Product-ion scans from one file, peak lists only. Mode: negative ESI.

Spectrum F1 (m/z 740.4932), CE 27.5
m/z (Th),I(rel)
61.9870,1.00

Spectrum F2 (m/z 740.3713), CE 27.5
m/z (Th),I(rel)
61.9870,1.00

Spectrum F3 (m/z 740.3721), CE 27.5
m/z (Th),I(rel)
59.0125,0.04
61.9870,1.00
209.1178,0.03

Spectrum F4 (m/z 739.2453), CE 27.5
m/z (Th),I(rel)
59.0125,1.00
71.0125,0.49
73.0282,0.59
83.0126,0.21
89.0232,0.15
101.0232,0.66
113.0233,0.14
119.0339,0.13
149.0447,0.10
161.0447,0.19

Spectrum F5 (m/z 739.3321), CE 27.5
m/z (Th),I(rel)
59.0126,0.38
61.9870,1.00
71.0125,0.26
191.0557,0.18
207.1017,0.25
209.1176,0.45
225.1131,0.20
635.4006,0.31
653.4124,0.23
671.3252,0.24

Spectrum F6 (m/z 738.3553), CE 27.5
m/z (Th),I(rel)
61.9870,1.00
209.1176,0.03

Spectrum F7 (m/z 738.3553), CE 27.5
m/z (Th),I(rel)
61.9870,1.00

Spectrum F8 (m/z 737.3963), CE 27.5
m/z (Th),I(rel)
59.0125,0.60
61.9870,1.00
71.0125,0.35
85.0283,0.17
89.0232,0.22
101.0232,0.19
113.0233,0.17
209.1177,0.47
633.3876,0.30
651.3970,0.33

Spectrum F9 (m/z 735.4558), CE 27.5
m/z (Th),I(rel)
59.0125,0.17
61.9870,0.40
71.0125,0.79
171.1018,0.46
207.1013,0.09
221.1178,0.53
239.1291,0.20
253.0923,0.13
255.2327,1.00
277.2172,0.51

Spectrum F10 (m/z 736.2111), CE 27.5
m/z (Th),I(rel)
59.0125,0.02
61.9871,1.00
614.2033,0.04
617.2043,0.04
618.2033,0.02

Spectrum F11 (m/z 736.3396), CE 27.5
m/z (Th),I(rel)
61.9870,1.00

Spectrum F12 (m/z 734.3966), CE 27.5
m/z (Th),I(rel)
59.0125,0.30
61.9870,0.23
71.0126,0.24
85.0283,0.10
89.0232,0.15
101.0232,0.15
161.0235,0.14
602.3544,1.00
603.3577,0.17
734.3968,0.40

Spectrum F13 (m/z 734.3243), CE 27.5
m/z (Th),I(rel)
61.9870,1.00

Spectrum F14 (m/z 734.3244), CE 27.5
m/z (Th),I(rel)
61.9870,1.00

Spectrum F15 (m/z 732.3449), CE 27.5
m/z (Th),I(rel)
61.9870,1.00

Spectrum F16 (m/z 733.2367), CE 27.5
m/z (Th),I(rel)
59.0125,0.10
457.1880,0.15
473.1836,0.14
511.1613,0.12
512.1324,0.24
526.1498,0.17
527.1555,0.15
614.2018,1.00
615.2068,0.49
646.1917,0.11

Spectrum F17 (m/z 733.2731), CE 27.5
m/z (Th),I(rel)
59.0125,1.00
79.9561,0.04
80.9639,0.05
133.0283,0.03
161.0235,0.08
255.2319,0.04
600.2228,0.28
601.2271,0.07
632.2164,0.05
733.2659,0.20

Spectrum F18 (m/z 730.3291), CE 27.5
m/z (Th),I(rel)
61.9870,1.00

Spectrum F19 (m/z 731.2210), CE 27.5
m/z (Th),I(rel)
60.9917,0.20
87.0075,0.09
88.9868,1.00
89.0231,0.27
481.1524,0.16
514.1490,0.08
555.1883,0.41
556.1907,0.09
572.1549,0.08
659.2356,0.26

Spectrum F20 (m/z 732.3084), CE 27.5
m/z (Th),I(rel)
61.9870,1.00
133.0285,0.02
161.0235,0.06

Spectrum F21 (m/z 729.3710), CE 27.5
m/z (Th),I(rel)
59.0125,0.20
61.9870,0.29
71.0125,0.14
161.0236,0.20
197.1173,0.20
201.1126,1.00
209.1177,0.87
223.1335,0.53
253.0927,0.36
309.2072,0.39

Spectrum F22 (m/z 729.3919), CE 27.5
m/z (Th),I(rel)
72.9918,0.03
75.0075,1.00
255.2335,0.03
397.1348,0.06

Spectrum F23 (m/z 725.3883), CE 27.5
m/z (Th),I(rel)
78.9577,0.52
152.9949,0.67
171.1018,1.00
225.1129,0.15
253.2170,0.19
399.1422,0.43
453.1535,0.12
471.1633,0.21
635.3559,0.32
707.3768,0.18

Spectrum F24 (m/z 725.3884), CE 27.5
m/z (Th),I(rel)
78.9577,0.68
96.9684,0.16
152.9948,0.20
171.1018,0.67
223.0003,0.05
241.0117,0.28
255.2328,0.60
391.2254,0.09
553.2828,0.06
725.3880,1.00

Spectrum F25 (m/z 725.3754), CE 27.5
m/z (Th),I(rel)
59.0125,0.19
61.9871,0.04
195.1384,0.11
197.1176,0.23
205.1229,0.10
223.1335,1.00
224.1369,0.07
253.0924,0.08
309.2067,0.07
459.2232,0.15

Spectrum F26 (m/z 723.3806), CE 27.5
m/z (Th),I(rel)
59.0125,0.27
71.0125,0.12
73.0281,0.06
89.0231,0.31
101.0232,0.04
131.0340,0.08
149.0446,1.00
487.3275,0.17
505.3377,0.09
723.3819,0.03

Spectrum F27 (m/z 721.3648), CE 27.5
m/z (Th),I(rel)
59.0125,0.40
61.9870,0.53
71.0125,0.40
78.9577,0.32
89.0232,0.28
101.0232,0.25
209.1176,0.41
263.2014,0.69
397.1347,1.00
415.1455,0.31

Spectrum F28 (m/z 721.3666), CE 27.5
m/z (Th),I(rel)
59.0125,0.31
61.9870,0.10
71.0125,0.15
89.0232,0.31
149.0446,1.00
161.0234,0.10
179.0341,0.10
209.1176,0.09
485.3124,0.12
503.3221,0.08

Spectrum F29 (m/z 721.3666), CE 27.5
m/z (Th),I(rel)
59.0125,0.31
61.9870,0.10
71.0125,0.15
89.0232,0.31
149.0446,1.00
161.0234,0.10
179.0341,0.10
209.1176,0.09
485.3124,0.12
503.3221,0.08

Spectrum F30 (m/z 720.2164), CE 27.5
m/z (Th),I(rel)
59.0125,0.04
61.9870,1.00

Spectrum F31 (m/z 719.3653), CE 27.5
m/z (Th),I(rel)
59.0125,1.00
61.9870,0.02
161.0234,0.03
179.0341,0.02

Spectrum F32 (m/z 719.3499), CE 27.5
m/z (Th),I(rel)
59.0125,0.36
71.0125,0.38
89.0232,0.40
99.0076,0.33
133.0285,0.38
135.0442,0.29
161.0236,0.89
179.0342,0.37
587.3070,1.00
719.3522,0.29

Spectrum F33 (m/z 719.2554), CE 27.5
m/z (Th),I(rel)
133.0285,0.37
135.0441,0.50
161.0235,0.80
179.0342,1.00
197.1176,0.41
209.1177,0.26
487.1457,0.17
622.1915,0.15
687.3231,0.49
719.2526,0.12

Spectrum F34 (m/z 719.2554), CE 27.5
m/z (Th),I(rel)
85.0282,0.07
113.0233,0.11
133.0285,0.38
134.0365,0.10
135.0441,0.47
161.0235,0.88
179.0341,1.00
487.1455,0.18
622.1908,0.13
719.2551,0.15

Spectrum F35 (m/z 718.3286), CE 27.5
m/z (Th),I(rel)
61.9870,1.00
135.0441,0.04
161.0235,0.04
179.0342,0.06

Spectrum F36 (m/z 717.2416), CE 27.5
m/z (Th),I(rel)
59.0125,1.00
61.9870,0.53
496.1393,0.12
511.1603,0.06
567.1886,0.06
571.1794,0.08
599.2139,0.25
600.2175,0.06
657.2200,0.13
717.2420,0.78

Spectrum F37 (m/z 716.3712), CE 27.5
m/z (Th),I(rel)
61.9870,1.00

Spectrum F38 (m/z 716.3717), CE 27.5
m/z (Th),I(rel)
61.9871,1.00

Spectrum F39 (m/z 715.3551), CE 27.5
m/z (Th),I(rel)
59.0125,1.00
61.9871,0.27
71.0125,0.42
89.0232,0.48
101.0233,0.23
113.0233,0.26
135.0442,0.21
149.0446,0.47
611.3439,0.44
629.3537,0.40

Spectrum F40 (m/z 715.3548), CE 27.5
m/z (Th),I(rel)
59.0125,0.12
61.9870,0.23
71.0125,0.05
101.0235,0.05
171.1019,0.04
191.1075,0.05
209.1178,1.00
210.1218,0.05
227.1280,0.08
445.2084,0.05

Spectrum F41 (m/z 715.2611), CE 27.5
m/z (Th),I(rel)
59.0125,1.00
71.0125,0.71
89.0232,0.98
101.0232,0.37
113.0234,0.28
119.0339,0.44
136.0155,0.30
151.0390,0.31
162.0314,0.94
177.0549,0.90

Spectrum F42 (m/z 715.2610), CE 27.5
m/z (Th),I(rel)
61.9870,0.05
71.0125,0.05
73.0282,0.03
89.0232,0.22
131.0340,0.06
135.0442,0.25
149.0446,1.00
161.0235,0.04
179.0342,0.20
311.0772,0.16

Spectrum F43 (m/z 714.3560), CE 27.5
m/z (Th),I(rel)
61.9870,1.00

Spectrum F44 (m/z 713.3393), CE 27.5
m/z (Th),I(rel)
59.0125,0.47
71.0125,0.22
109.0647,0.36
191.0554,0.31
207.1020,0.80
209.1176,1.00
225.1126,0.46
399.2175,0.21
635.3067,0.43
653.3165,0.40

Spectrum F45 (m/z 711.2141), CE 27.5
m/z (Th),I(rel)
59.0125,1.00
71.0125,0.11
73.0282,0.09
85.0282,0.07
101.0232,0.11
113.0235,0.05
161.0448,0.10
269.1030,0.36
270.1069,0.03
311.1132,0.13

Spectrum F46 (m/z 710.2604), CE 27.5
m/z (Th),I(rel)
74.0235,0.16
99.0552,0.13
128.0344,0.38
143.0453,0.45
160.0067,0.14
179.0456,0.10
210.0880,0.10
254.0782,0.12
272.0889,0.20
306.0766,1.00

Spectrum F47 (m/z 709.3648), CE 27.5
m/z (Th),I(rel)
59.0125,0.43
61.9870,0.16
71.0125,0.25
78.9578,0.16
89.0231,0.27
101.0232,0.24
113.0962,0.19
293.2121,1.00
397.1342,0.17
415.1448,0.16

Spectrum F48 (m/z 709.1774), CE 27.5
m/z (Th),I(rel)
107.0127,0.14
121.0284,0.12
133.0285,0.18
134.0363,0.28
151.0027,0.43
162.0314,0.12
178.9977,0.20
231.1022,0.29
275.0925,0.97
301.0352,1.00

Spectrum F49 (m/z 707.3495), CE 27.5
m/z (Th),I(rel)
59.0125,0.25
71.0126,0.18
89.0232,0.20
101.0232,0.16
111.0804,0.14
197.1177,0.64
291.1966,0.15
309.2071,1.00
397.1352,0.25
415.1458,0.34

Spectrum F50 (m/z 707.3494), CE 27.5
m/z (Th),I(rel)
59.0125,0.22
71.0125,0.16
89.0232,0.17
101.0232,0.12
111.0804,0.11
197.1176,0.49
291.1966,0.12
309.2070,1.00
397.1344,0.18
415.1454,0.33

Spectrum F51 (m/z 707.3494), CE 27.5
m/z (Th),I(rel)
59.0125,0.37
61.9870,0.43
71.0125,0.32
78.9577,0.14
89.0232,0.26
101.0232,0.23
111.0805,0.11
291.1967,1.00
397.1347,0.15
415.1459,0.16

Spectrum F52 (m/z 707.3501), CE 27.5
m/z (Th),I(rel)
59.0125,0.40
71.0126,0.30
89.0232,0.29
101.0233,0.23
111.0806,0.12
119.0339,0.10
291.1968,1.00
292.2004,0.11
397.1352,0.16
415.1465,0.14

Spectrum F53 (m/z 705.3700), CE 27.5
m/z (Th),I(rel)
59.0125,0.10
61.9871,0.05
71.0125,0.09
101.0234,0.05
163.1120,0.05
171.1017,0.06
209.1177,1.00
210.1211,0.07
227.1284,0.16
253.0928,0.07

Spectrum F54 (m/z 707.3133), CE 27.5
m/z (Th),I(rel)
59.0125,1.00
71.0126,0.09
73.0282,0.04
85.0283,0.05
89.0233,0.02
101.0232,0.10
113.0234,0.04
161.0443,0.03
235.1183,0.18
277.1292,0.10

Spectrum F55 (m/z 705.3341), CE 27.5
m/z (Th),I(rel)
59.0125,0.71
71.0125,0.58
89.0231,0.49
101.0232,0.38
209.1176,0.56
227.1284,0.29
307.1914,1.00
397.1346,0.49
415.1456,0.36
607.2604,0.36

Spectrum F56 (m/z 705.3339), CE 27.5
m/z (Th),I(rel)
59.0125,0.48
71.0125,0.40
89.0231,0.41
101.0232,0.32
209.1177,0.33
245.1907,0.20
289.1809,0.87
307.1913,1.00
397.1348,0.47
415.1455,0.41

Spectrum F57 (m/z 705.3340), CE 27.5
m/z (Th),I(rel)
59.0125,0.60
71.0125,0.53
89.0232,0.46
101.0232,0.36
209.1177,0.52
227.1285,0.25
307.1913,1.00
397.1349,0.47
415.1457,0.37
607.2604,0.32

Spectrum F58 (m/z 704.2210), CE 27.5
m/z (Th),I(rel)
59.0125,0.06
61.9870,1.00
558.1906,0.03

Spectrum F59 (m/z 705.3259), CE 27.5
m/z (Th),I(rel)
59.0124,0.11
61.9870,1.00
71.0125,0.11
78.9578,0.09
171.1021,0.15
197.1174,0.08
209.1176,0.20
223.1332,0.18
225.1134,0.08
705.3282,0.10

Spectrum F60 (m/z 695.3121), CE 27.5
m/z (Th),I(rel)
59.0125,1.00
78.9578,0.16
80.9640,0.04
695.3098,0.45

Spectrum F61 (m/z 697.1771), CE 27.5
m/z (Th),I(rel)
59.0125,1.00
61.9871,0.02
161.0235,0.02
171.1018,0.04

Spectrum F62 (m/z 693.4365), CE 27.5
m/z (Th),I(rel)
59.0125,1.00
61.9871,0.03
78.9577,0.05
83.0490,0.03
152.9954,0.02
365.2481,0.11
382.2508,0.02
383.2587,0.11
391.2646,0.02
409.2745,0.03

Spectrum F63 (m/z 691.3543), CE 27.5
m/z (Th),I(rel)
59.0125,0.18
71.0125,0.13
89.0232,0.11
101.0232,0.09
195.1383,0.08
223.1333,0.06
293.2121,1.00
294.2155,0.10
397.1347,0.21
415.1454,0.23

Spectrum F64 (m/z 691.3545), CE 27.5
m/z (Th),I(rel)
59.0126,0.08
71.0126,0.09
96.9588,0.07
101.0233,0.07
151.1119,0.19
169.1225,0.69
209.1177,0.69
213.1124,0.10
659.3284,1.00
660.3315,0.21

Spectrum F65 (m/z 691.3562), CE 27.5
m/z (Th),I(rel)
59.0125,0.18
71.0125,0.15
89.0232,0.13
101.0232,0.11
113.0232,0.06
195.1383,0.08
293.2122,1.00
294.2155,0.10
397.1348,0.22
415.1456,0.24

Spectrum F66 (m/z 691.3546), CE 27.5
m/z (Th),I(rel)
59.0124,0.08
71.0125,0.08
151.1119,0.16
169.1225,0.70
209.1177,0.66
210.1212,0.06
213.1125,0.10
659.3282,1.00
660.3318,0.20
691.3563,0.09

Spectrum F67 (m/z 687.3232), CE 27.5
m/z (Th),I(rel)
59.0125,0.11
61.9871,0.50
71.0125,0.18
78.9579,0.19
171.1019,0.51
205.0863,0.11
209.1178,1.00
223.0969,0.28
227.1288,0.14
687.3247,0.22

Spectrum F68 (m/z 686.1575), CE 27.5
m/z (Th),I(rel)
61.9872,0.05
165.0184,0.04
243.0296,0.03
271.0246,0.39
299.0196,0.76
300.0251,0.07
314.0432,0.82
315.0486,0.17
623.1614,1.00
624.1640,0.18

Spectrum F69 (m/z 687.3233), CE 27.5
m/z (Th),I(rel)
59.0125,0.08
71.0126,0.07
83.0490,0.05
101.0232,0.05
179.1068,0.08
187.0759,0.05
197.1176,0.50
209.1177,0.64
227.1283,0.06
687.3234,1.00

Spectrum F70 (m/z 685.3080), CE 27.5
m/z (Th),I(rel)
59.0125,0.16
71.0126,0.08
109.0647,0.16
149.0446,0.12
163.1121,0.08
179.1067,0.07
197.1177,0.57
207.1021,0.26
225.1128,0.11
685.3076,1.00

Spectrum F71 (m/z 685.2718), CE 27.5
m/z (Th),I(rel)
59.0125,1.00
61.9870,0.11
71.0126,0.05
133.0283,0.03
135.0439,0.04
161.0238,0.06
161.0447,0.06
191.0554,0.07
209.0810,0.09
403.1761,0.11

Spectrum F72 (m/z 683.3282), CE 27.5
m/z (Th),I(rel)
59.0125,0.15
193.0502,0.12
197.1175,0.80
201.0552,0.14
223.1334,0.22
229.0865,0.15
230.0940,0.23
235.0607,0.22
237.1490,0.13
683.3290,1.00

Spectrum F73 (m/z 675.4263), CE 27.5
m/z (Th),I(rel)
59.0125,1.00
78.9578,0.03

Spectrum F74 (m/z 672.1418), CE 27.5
m/z (Th),I(rel)
135.0440,0.06
151.0026,0.11
191.0552,0.12
243.0294,0.07
255.0293,0.20
271.0249,0.39
300.0274,0.71
301.0345,0.29
609.1458,1.00
610.1504,0.12

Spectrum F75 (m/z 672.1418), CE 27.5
m/z (Th),I(rel)
135.0440,0.06
151.0026,0.11
191.0552,0.12
243.0294,0.07
255.0293,0.20
271.0249,0.39
300.0274,0.71
301.0345,0.29
609.1458,1.00
610.1504,0.12

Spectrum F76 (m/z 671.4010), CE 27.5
m/z (Th),I(rel)
59.0125,0.13
150.0677,0.48
161.0236,0.11
179.1070,0.14
207.1019,0.19
209.1176,0.38
225.1128,0.22
463.3419,0.13
509.3479,0.32
671.4039,1.00

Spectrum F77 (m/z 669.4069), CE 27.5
m/z (Th),I(rel)
59.0125,0.41
71.0125,0.29
73.0282,0.09
85.0283,0.15
89.0232,0.10
101.0233,0.22
113.0234,0.11
161.0235,0.16
507.3530,0.11
669.4061,1.00

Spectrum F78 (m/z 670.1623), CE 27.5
m/z (Th),I(rel)
61.9870,1.00
161.0234,0.02
255.0294,0.07
283.0247,0.19
284.0293,0.02
298.0482,0.18
299.0543,0.03
607.1666,0.26
608.1692,0.04

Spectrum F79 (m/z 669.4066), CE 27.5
m/z (Th),I(rel)
59.0125,0.37
71.0125,0.29
73.0282,0.09
85.0282,0.16
89.0232,0.09
101.0232,0.23
113.0233,0.11
161.0235,0.16
507.3539,0.09
669.4062,1.00

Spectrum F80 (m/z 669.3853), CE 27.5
m/z (Th),I(rel)
133.0284,0.11
149.0597,0.07
150.0676,0.46
161.0235,0.26
163.0753,0.09
179.1069,0.15
446.3036,0.09
461.3271,0.11
507.3324,0.26
669.3854,1.00

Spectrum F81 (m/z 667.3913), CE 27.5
m/z (Th),I(rel)
59.0125,0.44
71.0125,0.39
85.0282,0.20
89.0232,0.19
101.0232,0.29
135.0441,0.35
179.0341,0.31
191.0553,0.63
353.0877,0.39
667.3911,1.00

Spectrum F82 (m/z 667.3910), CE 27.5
m/z (Th),I(rel)
59.0125,0.38
71.0125,0.38
73.0282,0.11
85.0283,0.20
101.0232,0.26
113.0234,0.12
191.0555,0.24
491.2861,0.16
505.3379,0.12
667.3909,1.00

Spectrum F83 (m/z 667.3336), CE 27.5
m/z (Th),I(rel)
57.0332,0.03
87.0075,0.04
123.0805,0.10
171.1171,0.11
189.1280,0.04
191.0555,0.08
201.1276,0.04
237.1491,0.17
281.1393,1.00
282.1426,0.08

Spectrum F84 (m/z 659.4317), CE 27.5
m/z (Th),I(rel)
59.0125,1.00
61.9871,0.07
78.9578,0.17
152.9949,0.09
225.1135,0.02
279.2328,0.09
379.1177,0.02

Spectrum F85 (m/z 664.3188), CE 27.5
m/z (Th),I(rel)
61.9870,1.00

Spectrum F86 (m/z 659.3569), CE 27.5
m/z (Th),I(rel)
61.9871,0.19
78.9578,1.00
152.9950,0.58
195.1384,0.12
209.1180,0.29
295.2281,0.37
363.1216,0.16
431.2203,0.23
577.2696,0.23
659.3560,0.54

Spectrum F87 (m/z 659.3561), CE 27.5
m/z (Th),I(rel)
78.9578,1.00
80.9639,0.14
152.9949,0.61
209.1177,0.39
227.1284,0.11
295.2282,0.22
363.1216,0.26
431.2206,0.18
577.2695,0.26
659.3569,0.50

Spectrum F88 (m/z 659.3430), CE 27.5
m/z (Th),I(rel)
59.0125,1.00
61.9870,0.22
78.9577,0.18
152.9949,0.09
209.1181,0.05
295.2279,0.05
363.1202,0.03
431.2192,0.03

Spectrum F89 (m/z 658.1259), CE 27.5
m/z (Th),I(rel)
59.0125,0.13
151.0027,0.11
178.9982,0.08
191.0559,0.08
255.0304,0.20
271.0246,0.40
300.0274,0.69
301.0344,0.32
595.1299,1.00
596.1345,0.14

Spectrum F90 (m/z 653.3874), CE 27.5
m/z (Th),I(rel)
59.0125,0.07
61.9870,1.00
209.1178,0.07

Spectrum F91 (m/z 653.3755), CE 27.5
m/z (Th),I(rel)
59.0118,0.16
71.0118,0.14
85.0283,0.09
89.0232,0.07
113.0232,0.14
230.0944,0.14
359.2802,0.21
521.3327,1.00
522.3361,0.15
653.3761,0.35

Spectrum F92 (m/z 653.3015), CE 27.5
m/z (Th),I(rel)
78.9577,1.00
96.9684,0.02
149.0000,0.05
152.9949,0.08
171.1018,0.03
255.2327,0.11
285.1263,0.04
355.1678,0.02
447.1339,0.06
653.3009,0.45

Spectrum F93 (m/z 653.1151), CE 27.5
m/z (Th),I(rel)
59.0125,0.04
71.0125,0.04
113.0233,0.04
191.0554,0.08
199.0394,0.06
243.0296,0.05
271.0247,0.43
272.0277,0.03
299.0196,1.00
300.0236,0.10

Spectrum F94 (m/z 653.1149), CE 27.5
m/z (Th),I(rel)
133.0287,0.03
191.0554,0.03
199.0396,0.06
215.0351,0.03
227.0344,0.03
243.0299,0.04
271.0248,0.44
272.0284,0.03
299.0197,1.00
300.0233,0.08

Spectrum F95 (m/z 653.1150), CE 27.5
m/z (Th),I(rel)
133.0285,0.05
135.0443,0.03
191.0555,0.06
199.0394,0.06
215.0344,0.03
243.0297,0.05
271.0248,0.45
272.0280,0.03
299.0196,1.00
300.0239,0.10

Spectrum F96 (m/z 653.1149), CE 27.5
m/z (Th),I(rel)
133.0285,0.04
191.0554,0.04
199.0393,0.05
215.0342,0.03
227.0341,0.03
243.0297,0.04
271.0247,0.43
272.0280,0.03
299.0195,1.00
300.0231,0.08

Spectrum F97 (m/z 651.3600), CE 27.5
m/z (Th),I(rel)
59.0117,0.10
71.0117,0.09
89.0222,0.05
101.0222,0.06
327.2548,0.05
339.2543,0.06
357.2647,0.24
519.3176,1.00
520.3209,0.13
651.3610,0.30

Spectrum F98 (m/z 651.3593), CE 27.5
m/z (Th),I(rel)
59.0125,0.20
71.0125,0.14
85.0283,0.07
89.0231,0.07
101.0232,0.08
339.2536,0.10
357.2642,0.19
519.3173,1.00
520.3206,0.13
651.3613,0.30

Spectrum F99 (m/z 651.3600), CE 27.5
m/z (Th),I(rel)
59.0117,0.10
71.0117,0.09
89.0222,0.05
101.0222,0.06
327.2548,0.05
339.2543,0.06
357.2647,0.24
519.3176,1.00
520.3209,0.13
651.3610,0.30

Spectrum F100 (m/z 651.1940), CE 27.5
m/z (Th),I(rel)
71.0125,0.18
85.0283,0.17
113.0234,0.34
133.0286,0.30
135.0443,0.42
161.0236,0.59
163.0392,0.41
179.0342,0.20
489.1616,0.26
651.1922,1.00

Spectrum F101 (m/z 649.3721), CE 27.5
m/z (Th),I(rel)
78.9577,0.82
96.9684,0.07
152.9948,1.00
209.1177,0.24
363.1211,0.09
381.1317,0.47
395.1477,0.09
413.1581,0.30
617.3461,0.09
649.3707,0.06

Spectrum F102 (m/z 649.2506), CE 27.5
m/z (Th),I(rel)
121.0283,0.04
122.0363,0.02
136.0156,0.55
151.0391,0.89
152.0422,0.03
191.0552,0.03
195.0654,0.02
342.1107,0.05
357.1342,1.00
358.1375,0.11

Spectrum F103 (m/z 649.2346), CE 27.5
m/z (Th),I(rel)
71.0125,0.08
89.0232,0.16
135.1170,0.09
149.0446,0.55
179.1069,0.37
191.0554,0.10
223.0969,0.10
355.1396,0.22
487.1819,1.00
488.1849,0.13

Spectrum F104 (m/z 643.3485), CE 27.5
m/z (Th),I(rel)
59.0125,1.00

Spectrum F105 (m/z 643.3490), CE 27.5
m/z (Th),I(rel)
59.0125,1.00

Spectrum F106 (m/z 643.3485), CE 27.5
m/z (Th),I(rel)
59.0125,1.00

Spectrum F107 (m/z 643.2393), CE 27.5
m/z (Th),I(rel)
137.0234,0.28
165.0184,1.00
166.0262,0.18
179.0341,0.21
180.0420,0.52
181.0498,0.21
195.0656,0.70
225.0763,0.50
417.1554,0.26
595.2183,0.39

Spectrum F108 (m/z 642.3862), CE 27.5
m/z (Th),I(rel)
59.0125,0.09
61.9870,1.00

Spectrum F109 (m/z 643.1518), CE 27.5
m/z (Th),I(rel)
57.0332,0.36
59.0124,0.05
99.0439,0.48
101.0232,0.05
125.0233,0.46
205.9850,0.61
221.0086,1.00
236.0322,0.74
251.0558,0.93
252.0590,0.06

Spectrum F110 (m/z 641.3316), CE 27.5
m/z (Th),I(rel)
59.0125,1.00
61.9871,0.06
78.9577,0.09
152.9949,0.05
209.1179,0.03
295.2276,0.03
345.1118,0.02
431.2228,0.02

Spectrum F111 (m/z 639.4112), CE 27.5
m/z (Th),I(rel)
59.0125,1.00
61.9870,0.18
78.9577,0.09
152.9950,0.06
209.1178,0.55
210.1212,0.05
227.1284,0.07
277.2170,0.04
293.2123,0.04
295.2276,0.40

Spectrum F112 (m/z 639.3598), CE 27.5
m/z (Th),I(rel)
59.0125,0.87
61.9870,1.00
71.0125,0.37
89.0232,0.42
101.0235,0.19
209.1178,0.28
255.2329,0.93
295.2286,0.21
323.0980,0.25
341.1085,0.38

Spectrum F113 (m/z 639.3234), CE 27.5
m/z (Th),I(rel)
59.0125,0.16
71.0125,0.17
101.0232,0.08
117.0182,0.10
161.0235,0.08
189.0396,0.26
287.2228,0.38
449.2753,1.00
450.2786,0.14
639.3231,0.48

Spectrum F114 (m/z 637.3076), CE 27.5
m/z (Th),I(rel)
59.0125,0.48
61.9870,0.45
71.0126,0.75
109.0648,0.39
163.1119,0.24
171.1020,0.15
207.1021,1.00
225.1127,0.60
253.0934,0.25
461.2042,0.25

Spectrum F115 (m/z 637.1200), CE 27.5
m/z (Th),I(rel)
183.0443,0.07
191.0552,0.03
227.0346,0.05
255.0298,0.39
283.0247,1.00
284.0287,0.09
299.0198,0.06
313.0355,0.07
314.0430,0.09
329.0665,0.17

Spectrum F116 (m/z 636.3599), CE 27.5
m/z (Th),I(rel)
59.0125,0.23
71.0125,0.14
85.0283,0.04
89.0232,0.11
101.0232,0.09
113.0232,0.05
119.0338,0.04
191.0555,0.05
257.2117,0.07
636.3599,1.00

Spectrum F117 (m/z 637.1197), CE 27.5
m/z (Th),I(rel)
59.0125,0.03
71.0125,0.03
133.0286,0.02
183.0444,0.06
191.0550,0.04
211.0393,0.03
227.0345,0.03
255.0296,0.36
283.0246,1.00
284.0287,0.09

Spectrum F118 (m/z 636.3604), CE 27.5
m/z (Th),I(rel)
59.0126,0.23
71.0126,0.17
83.0491,0.04
85.0282,0.04
89.0232,0.12
101.0233,0.09
113.0235,0.05
181.1591,0.04
257.2118,0.07
636.3604,1.00

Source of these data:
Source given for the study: Liriodendron chinense
Acquired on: Q Exactive
Title: Reference metabolome of Liriodendron chinense, several tissues, redundant spectra removed
